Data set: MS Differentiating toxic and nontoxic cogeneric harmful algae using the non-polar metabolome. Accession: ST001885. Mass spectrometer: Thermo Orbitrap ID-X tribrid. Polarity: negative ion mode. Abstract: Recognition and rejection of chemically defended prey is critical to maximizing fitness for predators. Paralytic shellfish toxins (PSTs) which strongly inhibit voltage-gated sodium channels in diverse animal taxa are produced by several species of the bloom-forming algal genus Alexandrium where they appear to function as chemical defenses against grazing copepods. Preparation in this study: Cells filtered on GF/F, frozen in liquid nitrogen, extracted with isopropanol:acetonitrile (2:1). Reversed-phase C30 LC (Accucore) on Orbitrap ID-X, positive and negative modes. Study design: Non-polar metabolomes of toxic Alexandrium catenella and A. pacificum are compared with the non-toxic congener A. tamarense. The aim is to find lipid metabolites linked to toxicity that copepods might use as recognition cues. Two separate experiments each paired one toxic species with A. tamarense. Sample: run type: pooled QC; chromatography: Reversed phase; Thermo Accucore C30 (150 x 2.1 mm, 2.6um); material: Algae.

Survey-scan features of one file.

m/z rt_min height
804.925 2.77 2.6e5
818.083 2.77 2.6e5
857.506 2.77 2.2e5
731.474 2.77 2.2e5
923.447 2.77 2.0e5
805.916 2.77 1.3e5
1501.903 2.78 5.0e5
1531.926 2.78 4.0e5
722.472 2.78 3.2e5
1643.052 2.78 3.0e5
851.564 2.78 2.0e5
784.509 2.78 1.9e5
991.520 2.78 1.6e5
824.313 2.78 1.3e5
798.913 2.78 1.2e5
682.526 2.79 5.2e5
565.520 2.79 2.4e5
457.402 2.79 2.2e5
928.449 2.79 2.0e5
1627.056 2.79 1.8e5
766.451 2.79 1.8e5
848.553 2.79 1.5e5
1013.548 2.79 1.4e5
637.432 2.80 6.5e5
835.467 2.80 4.9e5
847.522 2.80 3.4e5
835.524 2.80 2.5e5
866.470 2.80 2.4e5
1645.918 2.80 2.3e5
710.485 2.80 2.1e5
739.573 2.80 1.7e5
1069.536 2.80 1.7e5
638.544 2.80 1.5e5
522.462 2.80 1.5e5
567.499 2.80 1.5e5
924.585 2.80 1.3e5
689.463 2.81 6.0e5
780.473 2.81 3.4e5
465.396 2.81 3.4e5
480.370 2.81 3.3e5
649.468 2.81 3.1e5
683.474 2.81 2.6e5
881.575 2.81 2.5e5
783.506 2.81 2.1e5
714.467 2.81 1.9e5
800.533 2.81 1.8e5
561.416 2.81 1.8e5
733.490 2.81 1.7e5
581.515 2.81 1.4e5
673.407 2.81 1.3e5
656.466 2.81 1.3e5
751.573 2.81 1.2e5
987.550 2.81 1.2e5
451.380 2.82 6.4e5
721.469 2.82 6.1e5
481.427 2.82 5.4e5
623.525 2.82 4.0e5
961.605 2.82 3.8e5
541.412 2.82 3.6e5
715.418 2.82 3.4e5
789.182 2.82 2.8e5
805.525 2.82 2.7e5
833.509 2.82 2.6e5
509.459 2.82 2.4e5
1365.976 2.82 1.7e5
757.465 2.82 1.7e5
820.475 2.82 1.7e5
595.530 2.82 1.6e5
720.456 2.82 1.6e5
767.450 2.82 1.6e5
831.526 2.82 1.4e5
667.421 2.82 1.4e5
451.416 2.82 1.4e5
772.558 2.82 1.2e5
967.666 2.83 3.3e5
855.596 2.83 3.0e5
825.472 2.83 2.1e5
563.504 2.83 2.1e5
602.446 2.83 1.5e5
744.454 2.83 1.2e5
1771.034 2.84 4.8e5
1356.913 2.84 2.4e5
667.396 2.84 2.3e5
634.469 2.84 1.9e5
1071.552 2.85 7.6e5
727.454 2.85 5.9e5
767.474 2.85 3.9e5
788.486 2.85 3.8e5
931.689 2.85 3.5e5
841.473 2.85 1.3e5
805.449 2.86 7.5e5
275.202 2.86 1.5e5
1916.127 2.87 6.6e5
173.436 2.87 3.7e5
1117.543 2.87 3.2e5
563.431 2.87 1.9e5
806.917 2.87 1.9e5
820.122 2.87 1.8e5
958.544 2.87 1.7e5
724.501 2.87 1.2e5
829.532 2.87 1.2e5
830.470 2.88 6.4e5
1726.040 2.88 5.1e5
767.462 2.88 2.4e5
459.327 2.88 1.6e5
911.499 2.88 8.1e5
839.564 2.88 7.0e5
957.559 2.88 6.8e5
682.490 2.88 6.4e5
1916.120 2.88 3.3e5
505.333 2.88 2.2e5
566.487 2.88 2.1e5
762.517 2.88 2.1e5
925.463 2.88 1.8e5
1227.938 2.88 1.4e5
580.339 2.89 4.6e5
911.586 2.89 3.6e5
533.459 2.89 2.8e5
707.583 2.89 2.6e5
655.392 2.89 1.8e5
853.457 2.89 1.8e5
868.486 2.89 1.7e5
749.594 2.89 1.5e5
747.484 2.90 5.2e5
761.488 2.90 4.4e5
703.456 2.90 3.2e5
861.483 2.90 3.0e5
779.605 2.90 1.9e5
443.248 2.90 1.6e5
451.416 2.90 1.6e5
539.469 2.91 7.9e5
723.484 2.91 6.4e5
165.041 2.91 6.1e5
637.386 2.91 5.6e5
1027.564 2.91 5.1e5
223.029 2.91 4.9e5
637.541 2.91 4.6e5
521.459 2.91 4.2e5
1072.555 2.91 4.0e5
313.079 2.91 3.7e5
387.097 2.91 2.8e5
625.505 2.91 2.6e5
680.474 2.91 2.2e5
679.396 2.91 2.0e5
927.533 2.91 2.0e5
466.399 2.91 2.0e5
426.367 2.91 2.0e5
483.406 2.91 1.8e5
765.589 2.91 1.3e5
535.438 2.91 1.3e5
668.555 2.91 1.3e5
719.452 2.91 1.2e5
663.557 2.91 1.2e5
663.448 2.92 4.1e5
950.600 2.92 2.6e5
487.395 2.92 2.0e5
847.522 2.92 1.9e5
1721.022 2.92 1.6e5
657.412 2.92 1.5e5
871.509 2.93 1.6e5
709.562 2.93 1.5e5
693.494 2.93 1.3e5
711.423 2.94 6.9e5
787.467 2.94 4.3e5
867.559 2.94 3.9e5
1002.689 2.94 2.2e5
611.525 2.94 2.2e5
597.510 2.94 2.1e5
1047.551 2.94 2.1e5
772.491 2.94 1.7e5
621.510 2.94 1.6e5
547.474 2.94 1.6e5
623.489 2.94 1.5e5
655.413 2.94 1.5e5
616.461 2.94 1.4e5
463.416 2.94 1.3e5
823.569 2.95 6.5e5
664.479 2.95 4.4e5
527.353 2.95 3.4e5
781.752 2.95 2.5e5
689.500 2.95 1.9e5
159.975 2.95 1.8e5
732.467 2.95 1.6e5
770.542 2.95 1.5e5
596.497 2.95 1.5e5
695.583 2.95 1.4e5
794.488 2.95 1.3e5
894.551 2.95 1.2e5
308.998 2.95 1.2e5
877.588 2.96 7.6e5
778.457 2.96 4.0e5
705.429 2.96 3.3e5
623.452 2.96 2.9e5
403.346 2.96 2.6e5
467.448 2.96 2.6e5
409.369 2.96 1.9e5
764.532 2.96 1.7e5
895.590 2.96 1.7e5
345.104 2.96 1.4e5
481.363 2.96 1.4e5
